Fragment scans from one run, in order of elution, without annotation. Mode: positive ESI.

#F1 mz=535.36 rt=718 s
m/z=526.242; rel_int=11 / m/z=519.426; rel_int=12 / m/z=517.219; rel_int=85 / m/z=507.302; rel_int=9 / m/z=503.299; rel_int=100 / m/z=500.348; rel_int=9 / m/z=499.361; rel_int=26 / m/z=492.330; rel_int=9
m/z=490.939; rel_int=56 / m/z=477.217; rel_int=10 / m/z=476.523; rel_int=21 / m/z=475.366; rel_int=40 / m/z=473.357; rel_int=26 / m/z=462.509; rel_int=9 / m/z=461.348; rel_int=18 / m/z=459.167; rel_int=27
m/z=447.231; rel_int=19 / m/z=433.491; rel_int=10 / m/z=429.295; rel_int=12 / m/z=407.233; rel_int=23 / m/z=375.150; rel_int=10 / m/z=373.452; rel_int=9

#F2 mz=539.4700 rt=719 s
m/z=522.230; rel_int=51 / m/z=521.377; rel_int=78 / m/z=520.404; rel_int=8 / m/z=508.278; rel_int=22 / m/z=507.307; rel_int=100 / m/z=506.121; rel_int=17 / m/z=503.198; rel_int=20 / m/z=501.082; rel_int=12
m/z=496.342; rel_int=9 / m/z=495.128; rel_int=36 / m/z=480.487; rel_int=16 / m/z=479.315; rel_int=20 / m/z=477.438; rel_int=14 / m/z=476.462; rel_int=11 / m/z=475.387; rel_int=14 / m/z=465.298; rel_int=25
m/z=463.210; rel_int=14 / m/z=451.089; rel_int=12 / m/z=411.431; rel_int=22 / m/z=407.372; rel_int=9 / m/z=327.314; rel_int=15 / m/z=325.238; rel_int=9

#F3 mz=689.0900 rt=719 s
m/z=678.178; rel_int=18 / m/z=671.402; rel_int=60 / m/z=670.512; rel_int=37 / m/z=658.441; rel_int=12 / m/z=657.432; rel_int=100 / m/z=656.535; rel_int=28 / m/z=653.268; rel_int=27 / m/z=650.435; rel_int=15
m/z=645.242; rel_int=40 / m/z=644.395; rel_int=42 / m/z=643.591; rel_int=13 / m/z=639.399; rel_int=11 / m/z=631.313; rel_int=17 / m/z=630.543; rel_int=14 / m/z=628.354; rel_int=12 / m/z=621.006; rel_int=15
m/z=601.581; rel_int=12 / m/z=600.627; rel_int=13 / m/z=561.382; rel_int=31 / m/z=560.524; rel_int=24 / m/z=477.391; rel_int=18 / m/z=431.009; rel_int=13

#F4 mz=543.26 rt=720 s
m/z=526.287; rel_int=12 / m/z=525.311; rel_int=100 / m/z=524.337; rel_int=14 / m/z=513.765; rel_int=14 / m/z=511.320; rel_int=80 / m/z=510.505; rel_int=22 / m/z=507.068; rel_int=12 / m/z=505.501; rel_int=10
m/z=499.349; rel_int=37 / m/z=498.587; rel_int=14 / m/z=484.511; rel_int=12 / m/z=483.350; rel_int=29 / m/z=481.361; rel_int=14 / m/z=470.272; rel_int=11 / m/z=469.234; rel_int=16 / m/z=467.040; rel_int=54
m/z=437.334; rel_int=12 / m/z=427.228; rel_int=9 / m/z=423.466; rel_int=10 / m/z=415.338; rel_int=21 / m/z=331.154; rel_int=19 / m/z=313.040; rel_int=8

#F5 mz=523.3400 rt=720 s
m/z=507.298; rel_int=11 / m/z=506.448; rel_int=7 / m/z=505.305; rel_int=72 / m/z=492.208; rel_int=22 / m/z=491.277; rel_int=100 / m/z=487.249; rel_int=7 / m/z=485.402; rel_int=9 / m/z=479.259; rel_int=43
m/z=464.932; rel_int=12 / m/z=463.412; rel_int=25 / m/z=461.322; rel_int=11 / m/z=449.187; rel_int=12 / m/z=447.215; rel_int=14 / m/z=434.943; rel_int=25 / m/z=419.423; rel_int=8 / m/z=407.130; rel_int=6
m/z=395.370; rel_int=16 / m/z=359.370; rel_int=5 / m/z=351.235; rel_int=5 / m/z=311.125; rel_int=8 / m/z=309.235; rel_int=13 / m/z=277.329; rel_int=5

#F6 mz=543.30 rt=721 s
m/z=526.334; rel_int=11 / m/z=525.190; rel_int=100 / m/z=512.157; rel_int=11 / m/z=511.267; rel_int=85 / m/z=508.446; rel_int=13 / m/z=507.272; rel_int=40 / m/z=505.214; rel_int=12 / m/z=499.350; rel_int=41
m/z=493.387; rel_int=13 / m/z=485.424; rel_int=10 / m/z=483.224; rel_int=15 / m/z=481.572; rel_int=13 / m/z=480.929; rel_int=41 / m/z=471.326; rel_int=9 / m/z=469.288; rel_int=13 / m/z=466.717; rel_int=24
m/z=455.308; rel_int=9 / m/z=415.480; rel_int=8 / m/z=409.316; rel_int=8 / m/z=397.236; rel_int=9 / m/z=341.266; rel_int=10 / m/z=329.334; rel_int=8

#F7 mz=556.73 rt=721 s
m/z=539.265; rel_int=100 / m/z=538.346; rel_int=72 / m/z=534.170; rel_int=17 / m/z=525.362; rel_int=96 / m/z=524.281; rel_int=90 / m/z=521.262; rel_int=48 / m/z=513.415; rel_int=80 / m/z=512.233; rel_int=48
m/z=511.117; rel_int=16 / m/z=507.356; rel_int=24 / m/z=497.350; rel_int=51 / m/z=495.338; rel_int=19 / m/z=494.292; rel_int=21 / m/z=493.510; rel_int=19 / m/z=485.285; rel_int=18 / m/z=483.230; rel_int=29
m/z=481.265; rel_int=17 / m/z=480.242; rel_int=29 / m/z=469.403; rel_int=23 / m/z=468.379; rel_int=19 / m/z=429.294; rel_int=33 / m/z=343.363; rel_int=19

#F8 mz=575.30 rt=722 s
m/z=558.610; rel_int=16 / m/z=557.480; rel_int=36 / m/z=556.819; rel_int=12 / m/z=543.364; rel_int=100 / m/z=542.647; rel_int=12 / m/z=539.373; rel_int=20 / m/z=531.485; rel_int=43 / m/z=530.675; rel_int=15
m/z=516.984; rel_int=19 / m/z=515.415; rel_int=16 / m/z=513.355; rel_int=16 / m/z=501.279; rel_int=9 / m/z=499.375; rel_int=15 / m/z=495.419; rel_int=9 / m/z=487.496; rel_int=9 / m/z=473.235; rel_int=8
m/z=455.481; rel_int=9 / m/z=447.213; rel_int=32 / m/z=445.246; rel_int=12 / m/z=427.354; rel_int=7 / m/z=363.298; rel_int=11 / m/z=361.153; rel_int=10

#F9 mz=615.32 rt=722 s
m/z=600.004; rel_int=13 / m/z=598.729; rel_int=15 / m/z=597.297; rel_int=32 / m/z=585.363; rel_int=12 / m/z=584.358; rel_int=20 / m/z=583.339; rel_int=100 / m/z=581.737; rel_int=13 / m/z=579.369; rel_int=18
m/z=576.845; rel_int=22 / m/z=571.387; rel_int=26 / m/z=570.731; rel_int=24 / m/z=569.563; rel_int=13 / m/z=557.151; rel_int=9 / m/z=555.422; rel_int=13 / m/z=553.266; rel_int=21 / m/z=541.316; rel_int=10
m/z=539.267; rel_int=25 / m/z=533.342; rel_int=14 / m/z=513.260; rel_int=14 / m/z=487.351; rel_int=36 / m/z=483.411; rel_int=14 / m/z=403.147; rel_int=11

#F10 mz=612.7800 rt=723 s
m/z=603.558; rel_int=31 / m/z=595.302; rel_int=80 / m/z=594.499; rel_int=44 / m/z=585.508; rel_int=15 / m/z=581.314; rel_int=100 / m/z=580.497; rel_int=76 / m/z=577.379; rel_int=16 / m/z=574.342; rel_int=29
m/z=569.398; rel_int=45 / m/z=568.411; rel_int=28 / m/z=567.504; rel_int=16 / m/z=553.443; rel_int=22 / m/z=552.416; rel_int=18 / m/z=540.811; rel_int=18 / m/z=536.312; rel_int=26 / m/z=493.264; rel_int=12
m/z=485.370; rel_int=25 / m/z=413.287; rel_int=20 / m/z=399.254; rel_int=21 / m/z=357.191; rel_int=36 / m/z=355.436; rel_int=14 / m/z=267.165; rel_int=11

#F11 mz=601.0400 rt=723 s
m/z=584.467; rel_int=13 / m/z=583.422; rel_int=57 / m/z=582.418; rel_int=35 / m/z=571.349; rel_int=18 / m/z=569.393; rel_int=90 / m/z=568.331; rel_int=60 / m/z=565.164; rel_int=47 / m/z=563.715; rel_int=27
m/z=557.263; rel_int=56 / m/z=556.296; rel_int=25 / m/z=555.449; rel_int=21 / m/z=543.264; rel_int=15 / m/z=541.248; rel_int=14 / m/z=540.152; rel_int=18 / m/z=539.358; rel_int=15 / m/z=538.683; rel_int=14
m/z=525.097; rel_int=48 / m/z=473.370; rel_int=100 / m/z=472.674; rel_int=25 / m/z=413.424; rel_int=16 / m/z=389.250; rel_int=14 / m/z=345.227; rel_int=65

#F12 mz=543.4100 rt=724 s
m/z=533.699; rel_int=10 / m/z=526.368; rel_int=23 / m/z=525.252; rel_int=86 / m/z=512.311; rel_int=21 / m/z=511.285; rel_int=100 / m/z=507.345; rel_int=14 / m/z=505.515; rel_int=9 / m/z=504.786; rel_int=12
m/z=500.457; rel_int=11 / m/z=499.197; rel_int=52 / m/z=485.312; rel_int=13 / m/z=484.425; rel_int=15 / m/z=481.079; rel_int=30 / m/z=467.099; rel_int=21 / m/z=466.306; rel_int=10 / m/z=455.267; rel_int=12
m/z=435.146; rel_int=12 / m/z=423.288; rel_int=10 / m/z=421.395; rel_int=11 / m/z=415.249; rel_int=13 / m/z=381.105; rel_int=10 / m/z=351.164; rel_int=9

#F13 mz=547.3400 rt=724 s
m/z=538.670; rel_int=7 / m/z=530.264; rel_int=10 / m/z=529.246; rel_int=63 / m/z=516.265; rel_int=9 / m/z=515.372; rel_int=47 / m/z=511.453; rel_int=5 / m/z=509.308; rel_int=5 / m/z=502.913; rel_int=100
m/z=497.252; rel_int=7 / m/z=488.833; rel_int=51 / m/z=487.367; rel_int=16 / m/z=485.258; rel_int=9 / m/z=473.150; rel_int=11 / m/z=471.102; rel_int=15 / m/z=459.266; rel_int=7 / m/z=445.357; rel_int=5
m/z=433.365; rel_int=4 / m/z=429.472; rel_int=4 / m/z=419.289; rel_int=18 / m/z=385.219; rel_int=4 / m/z=335.251; rel_int=7 / m/z=333.376; rel_int=6

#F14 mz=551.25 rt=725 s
m/z=535.023; rel_int=6 / m/z=533.278; rel_int=59 / m/z=521.420; rel_int=6 / m/z=520.325; rel_int=7 / m/z=519.458; rel_int=100 / m/z=518.548; rel_int=22 / m/z=515.332; rel_int=13 / m/z=513.075; rel_int=7
m/z=507.781; rel_int=6 / m/z=507.060; rel_int=33 / m/z=505.190; rel_int=7 / m/z=491.366; rel_int=22 / m/z=489.500; rel_int=12 / m/z=477.312; rel_int=16 / m/z=475.159; rel_int=13 / m/z=463.348; rel_int=6
m/z=449.319; rel_int=8 / m/z=447.301; rel_int=7 / m/z=445.388; rel_int=7 / m/z=422.805; rel_int=7 / m/z=419.428; rel_int=6 / m/z=339.348; rel_int=7

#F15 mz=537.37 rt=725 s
m/z=520.142; rel_int=35 / m/z=519.398; rel_int=54 / m/z=505.386; rel_int=100 / m/z=504.225; rel_int=22 / m/z=503.610; rel_int=7 / m/z=501.301; rel_int=9 / m/z=494.337; rel_int=7 / m/z=493.085; rel_int=55
m/z=479.334; rel_int=15 / m/z=478.415; rel_int=12 / m/z=477.342; rel_int=17 / m/z=475.335; rel_int=13 / m/z=461.287; rel_int=17 / m/z=449.385; rel_int=14 / m/z=431.386; rel_int=7 / m/z=410.403; rel_int=7
m/z=407.306; rel_int=7 / m/z=405.495; rel_int=7 / m/z=391.231; rel_int=9 / m/z=361.333; rel_int=7 / m/z=282.142; rel_int=16 / m/z=281.156; rel_int=22

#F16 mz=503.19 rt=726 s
m/z=485.269; rel_int=67 / m/z=484.306; rel_int=21 / m/z=473.210; rel_int=6 / m/z=471.333; rel_int=100 / m/z=470.359; rel_int=22 / m/z=467.301; rel_int=20 / m/z=459.328; rel_int=41 / m/z=458.703; rel_int=11
m/z=457.222; rel_int=9 / m/z=444.754; rel_int=7 / m/z=443.349; rel_int=22 / m/z=441.307; rel_int=19 / m/z=431.472; rel_int=8 / m/z=429.262; rel_int=16 / m/z=426.699; rel_int=23 / m/z=415.271; rel_int=15
m/z=412.994; rel_int=6 / m/z=384.686; rel_int=6 / m/z=375.308; rel_int=10 / m/z=373.183; rel_int=7 / m/z=347.315; rel_int=8 / m/z=281.125; rel_int=15

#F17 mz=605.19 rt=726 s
m/z=597.061; rel_int=20 / m/z=595.760; rel_int=15 / m/z=587.313; rel_int=55 / m/z=586.367; rel_int=30 / m/z=574.507; rel_int=13 / m/z=573.454; rel_int=100 / m/z=572.413; rel_int=44 / m/z=569.379; rel_int=28
m/z=567.417; rel_int=27 / m/z=566.660; rel_int=16 / m/z=561.528; rel_int=27 / m/z=560.899; rel_int=65 / m/z=546.931; rel_int=31 / m/z=545.536; rel_int=28 / m/z=543.368; rel_int=18 / m/z=528.799; rel_int=17
m/z=493.368; rel_int=10 / m/z=478.335; rel_int=10 / m/z=477.356; rel_int=46 / m/z=475.339; rel_int=10 / m/z=413.414; rel_int=14 / m/z=393.284; rel_int=24

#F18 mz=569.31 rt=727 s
m/z=560.261; rel_int=22 / m/z=553.274; rel_int=11 / m/z=552.241; rel_int=15 / m/z=551.346; rel_int=100 / m/z=539.423; rel_int=14 / m/z=538.354; rel_int=16 / m/z=537.225; rel_int=98 / m/z=536.620; rel_int=18
m/z=533.275; rel_int=25 / m/z=531.016; rel_int=17 / m/z=525.417; rel_int=38 / m/z=524.770; rel_int=23 / m/z=519.381; rel_int=12 / m/z=511.211; rel_int=17 / m/z=510.423; rel_int=16 / m/z=509.367; rel_int=30
m/z=506.897; rel_int=25 / m/z=495.382; rel_int=29 / m/z=493.043; rel_int=20 / m/z=481.307; rel_int=12 / m/z=441.254; rel_int=15 / m/z=357.281; rel_int=31

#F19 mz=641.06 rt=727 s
m/z=624.579; rel_int=16 / m/z=623.367; rel_int=50 / m/z=622.323; rel_int=26 / m/z=609.487; rel_int=100 / m/z=608.425; rel_int=56 / m/z=605.324; rel_int=23 / m/z=603.204; rel_int=13 / m/z=597.394; rel_int=48
m/z=596.378; rel_int=26 / m/z=582.914; rel_int=17 / m/z=581.597; rel_int=14 / m/z=579.259; rel_int=13 / m/z=578.335; rel_int=17 / m/z=577.517; rel_int=13 / m/z=565.431; rel_int=24 / m/z=564.573; rel_int=38
m/z=561.489; rel_int=12 / m/z=553.128; rel_int=11 / m/z=513.450; rel_int=22 / m/z=512.376; rel_int=12 / m/z=429.371; rel_int=19 / m/z=427.233; rel_int=11

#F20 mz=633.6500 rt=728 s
m/z=617.575; rel_int=18 / m/z=616.380; rel_int=23 / m/z=615.412; rel_int=64 / m/z=602.433; rel_int=27 / m/z=601.336; rel_int=100 / m/z=598.251; rel_int=19 / m/z=597.203; rel_int=13 / m/z=594.788; rel_int=18
m/z=593.201; rel_int=12 / m/z=590.471; rel_int=11 / m/z=589.502; rel_int=32 / m/z=588.887; rel_int=33 / m/z=583.356; rel_int=13 / m/z=574.319; rel_int=11 / m/z=573.176; rel_int=25 / m/z=571.486; rel_int=16
m/z=559.469; rel_int=15 / m/z=558.283; rel_int=11 / m/z=557.128; rel_int=23 / m/z=546.202; rel_int=19 / m/z=540.621; rel_int=11 / m/z=505.454; rel_int=22

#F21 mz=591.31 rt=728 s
m/z=574.302; rel_int=9 / m/z=573.360; rel_int=65 / m/z=572.613; rel_int=10 / m/z=563.267; rel_int=8 / m/z=559.445; rel_int=100 / m/z=558.774; rel_int=8 / m/z=555.260; rel_int=19 / m/z=548.516; rel_int=8
m/z=547.492; rel_int=34 / m/z=546.791; rel_int=17 / m/z=531.148; rel_int=15 / m/z=529.357; rel_int=15 / m/z=517.180; rel_int=12 / m/z=515.319; rel_int=16 / m/z=503.371; rel_int=12 / m/z=502.462; rel_int=11
m/z=489.388; rel_int=11 / m/z=473.373; rel_int=11 / m/z=463.349; rel_int=14 / m/z=431.315; rel_int=8 / m/z=379.059; rel_int=19 / m/z=377.316; rel_int=11

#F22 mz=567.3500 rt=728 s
m/z=551.367; rel_int=9 / m/z=550.276; rel_int=14 / m/z=549.363; rel_int=83 / m/z=544.826; rel_int=11 / m/z=536.294; rel_int=8 / m/z=535.353; rel_int=100 / m/z=531.433; rel_int=38 / m/z=525.477; rel_int=15
m/z=523.426; rel_int=35 / m/z=522.769; rel_int=11 / m/z=509.426; rel_int=9 / m/z=508.747; rel_int=17 / m/z=507.476; rel_int=20 / m/z=494.350; rel_int=11 / m/z=493.486; rel_int=19 / m/z=491.148; rel_int=10
m/z=487.312; rel_int=8 / m/z=479.111; rel_int=27 / m/z=439.305; rel_int=18 / m/z=409.250; rel_int=10 / m/z=377.146; rel_int=9 / m/z=355.283; rel_int=20

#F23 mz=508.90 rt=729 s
m/z=499.467; rel_int=9 / m/z=491.330; rel_int=54 / m/z=490.375; rel_int=45 / m/z=479.448; rel_int=12 / m/z=477.327; rel_int=100 / m/z=476.202; rel_int=53 / m/z=473.321; rel_int=12 / m/z=472.421; rel_int=12
m/z=471.535; rel_int=10 / m/z=465.430; rel_int=46 / m/z=464.323; rel_int=22 / m/z=450.772; rel_int=18 / m/z=449.397; rel_int=15 / m/z=447.335; rel_int=12 / m/z=435.278; rel_int=21 / m/z=434.425; rel_int=9
m/z=433.292; rel_int=10 / m/z=431.392; rel_int=7 / m/z=419.307; rel_int=7 / m/z=381.335; rel_int=30 / m/z=377.238; rel_int=8 / m/z=297.275; rel_int=8

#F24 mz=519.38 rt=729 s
m/z=503.279; rel_int=8 / m/z=502.335; rel_int=21 / m/z=501.341; rel_int=47 / m/z=489.455; rel_int=8 / m/z=488.314; rel_int=17 / m/z=487.296; rel_int=100 / m/z=484.309; rel_int=6 / m/z=483.455; rel_int=9
m/z=482.836; rel_int=12 / m/z=481.028; rel_int=7 / m/z=476.312; rel_int=14 / m/z=475.260; rel_int=36 / m/z=459.205; rel_int=20 / m/z=458.329; rel_int=6 / m/z=457.441; rel_int=13 / m/z=445.363; rel_int=11
m/z=443.285; rel_int=13 / m/z=431.215; rel_int=12 / m/z=413.194; rel_int=7 / m/z=391.287; rel_int=21 / m/z=299.198; rel_int=7 / m/z=281.247; rel_int=8

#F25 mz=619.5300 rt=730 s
m/z=602.522; rel_int=34 / m/z=601.259; rel_int=68 / m/z=591.430; rel_int=11 / m/z=589.440; rel_int=13 / m/z=588.419; rel_int=33 / m/z=587.356; rel_int=100 / m/z=583.346; rel_int=20 / m/z=575.190; rel_int=58
m/z=561.470; rel_int=17 / m/z=560.741; rel_int=25 / m/z=559.403; rel_int=22 / m/z=558.255; rel_int=13 / m/z=557.333; rel_int=18 / m/z=545.279; rel_int=48 / m/z=543.539; rel_int=15 / m/z=542.936; rel_int=27
m/z=505.257; rel_int=16 / m/z=499.541; rel_int=11 / m/z=491.392; rel_int=25 / m/z=431.374; rel_int=10 / m/z=413.332; rel_int=21 / m/z=407.325; rel_int=12

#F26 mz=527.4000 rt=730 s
m/z=509.328; rel_int=59 / m/z=497.334; rel_int=8 / m/z=496.361; rel_int=18 / m/z=495.296; rel_int=100 / m/z=491.315; rel_int=11 / m/z=489.235; rel_int=18 / m/z=483.224; rel_int=61 / m/z=477.288; rel_int=13
m/z=469.260; rel_int=18 / m/z=468.256; rel_int=11 / m/z=467.296; rel_int=26 / m/z=465.317; rel_int=13 / m/z=455.372; rel_int=8 / m/z=453.358; rel_int=20 / m/z=451.224; rel_int=29 / m/z=447.056; rel_int=10
m/z=399.259; rel_int=20 / m/z=393.317; rel_int=13 / m/z=367.441; rel_int=8 / m/z=365.122; rel_int=21 / m/z=347.293; rel_int=8 / m/z=315.231; rel_int=17

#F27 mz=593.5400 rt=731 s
m/z=577.363; rel_int=9 / m/z=576.281; rel_int=22 / m/z=575.312; rel_int=74 / m/z=563.365; rel_int=8 / m/z=562.384; rel_int=45 / m/z=561.319; rel_int=100 / m/z=557.363; rel_int=17 / m/z=549.382; rel_int=25
m/z=548.511; rel_int=11 / m/z=543.438; rel_int=9 / m/z=533.292; rel_int=17 / m/z=531.255; rel_int=12 / m/z=520.415; rel_int=8 / m/z=519.409; rel_int=15 / m/z=517.324; rel_int=20 / m/z=506.391; rel_int=9
m/z=487.154; rel_int=7 / m/z=477.445; rel_int=7 / m/z=465.252; rel_int=21 / m/z=381.207; rel_int=18 / m/z=379.169; rel_int=12 / m/z=347.298; rel_int=10

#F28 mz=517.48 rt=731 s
m/z=501.012; rel_int=9 / m/z=500.192; rel_int=19 / m/z=499.340; rel_int=86 / m/z=487.390; rel_int=13 / m/z=486.354; rel_int=37 / m/z=485.242; rel_int=100 / m/z=482.271; rel_int=10 / m/z=481.265; rel_int=18
m/z=474.399; rel_int=14 / m/z=473.377; rel_int=53 / m/z=472.754; rel_int=31 / m/z=467.204; rel_int=10 / m/z=459.206; rel_int=11 / m/z=458.528; rel_int=16 / m/z=457.379; rel_int=17 / m/z=456.500; rel_int=14
m/z=455.390; rel_int=20 / m/z=443.297; rel_int=23 / m/z=441.165; rel_int=16 / m/z=413.676; rel_int=9 / m/z=411.371; rel_int=9 / m/z=389.324; rel_int=27

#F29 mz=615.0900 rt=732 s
m/z=605.854; rel_int=11 / m/z=598.517; rel_int=12 / m/z=597.429; rel_int=55 / m/z=596.307; rel_int=30 / m/z=585.489; rel_int=14 / m/z=584.545; rel_int=10 / m/z=583.303; rel_int=100 / m/z=582.287; rel_int=44
m/z=579.506; rel_int=22 / m/z=571.403; rel_int=62 / m/z=570.283; rel_int=13 / m/z=557.362; rel_int=16 / m/z=556.491; rel_int=13 / m/z=555.505; rel_int=13 / m/z=554.504; rel_int=16 / m/z=553.357; rel_int=18
m/z=541.361; rel_int=16 / m/z=539.114; rel_int=16 / m/z=538.296; rel_int=13 / m/z=487.417; rel_int=31 / m/z=485.396; rel_int=10 / m/z=401.181; rel_int=15

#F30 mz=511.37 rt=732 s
m/z=494.395; rel_int=12 / m/z=493.327; rel_int=62 / m/z=480.321; rel_int=33 / m/z=479.238; rel_int=100 / m/z=475.370; rel_int=27 / m/z=467.420; rel_int=28 / m/z=466.705; rel_int=20 / m/z=465.306; rel_int=7
m/z=453.301; rel_int=14 / m/z=452.334; rel_int=13 / m/z=451.307; rel_int=25 / m/z=449.429; rel_int=9 / m/z=448.743; rel_int=10 / m/z=437.332; rel_int=17 / m/z=435.132; rel_int=25 / m/z=423.270; rel_int=11
m/z=421.261; rel_int=12 / m/z=383.337; rel_int=20 / m/z=379.444; rel_int=10 / m/z=339.316; rel_int=8 / m/z=336.828; rel_int=8 / m/z=299.300; rel_int=11

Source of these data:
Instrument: LTQ XL
Run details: run type: blank; method: LTQ XL
Project: SIO Pierwater Marine DOM extract by PPL Resin
Repository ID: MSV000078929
